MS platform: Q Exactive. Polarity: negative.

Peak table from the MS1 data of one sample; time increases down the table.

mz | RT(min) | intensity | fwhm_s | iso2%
760.754 | 18.14 | 4.6e4 | 6 | -
220.179 | 18.16 | 3.8e4 | 6 | -
860.389 | 18.19 | 6.8e4 | 8 | -
790.078 | 18.19 | 6.6e4 | 5 | -
803.076 | 18.19 | 6.2e4 | 6 | -
825.400 | 18.19 | 6.1e4 | 7 | -
817.403 | 18.19 | 6.1e4 | 6 | -
792.747 | 18.19 | 5.6e4 | 8 | -
898.212 | 18.19 | 4.7e4 | 9 | -
866.722 | 18.19 | 4.3e4 | 8 | -
719.101 | 18.19 | 4.0e4 | 6 | -
129.031 | 18.21 | 1.6e5 | 122 | -
767.753 | 18.21 | 7.6e4 | 8 | -
229.027 | 18.21 | 5.2e4 | 7 | -
726.781 | 18.21 | 4.2e4 | 6 | -
860.722 | 18.21 | 4.0e4 | 8 | -
123.902 | 18.24 | 8.8e4 | 12 | -
873.718 | 18.24 | 8.5e4 | 6 | -
200.958 | 18.24 | 8.2e4 | 11 | -
803.409 | 18.24 | 6.9e4 | 8 | -
732.431 | 18.24 | 6.7e4 | 9 | -
100.959 | 18.24 | 5.3e4 | 6 | -
246.930 | 18.26 | 7.8e4 | 9 | -
188.930 | 18.26 | 2.1e5 | 10 | -
228.837 | 18.26 | 9.2e4 | 6 | -
96.978 | 18.26 | 9.0e4 | 181 | -
228.917 | 18.26 | 8.8e4 | 4 | -
356.905 | 18.26 | 7.0e4 | 3 | -
754.758 | 18.26 | 6.8e4 | 9 | -
768.088 | 18.26 | 6.3e4 | 9 | -
232.925 | 18.26 | 5.8e4 | 12 | -
228.923 | 18.29 | 2.7e5 | 3 | -
102.990 | 18.29 | 1.3e5 | 10 | -
228.948 | 18.29 | 1.3e5 | 12 | -
182.924 | 18.29 | 9.2e4 | 13 | -
228.914 | 18.29 | 8.6e4 | 6 | -
114.936 | 18.29 | 6.7e4 | 23 | -
82.087 | 18.29 | 5.5e4 | 6 | -
243.980 | 18.29 | 5.3e4 | 7 | -
966.019 | 18.31 | 1.7e5 | 6 | -
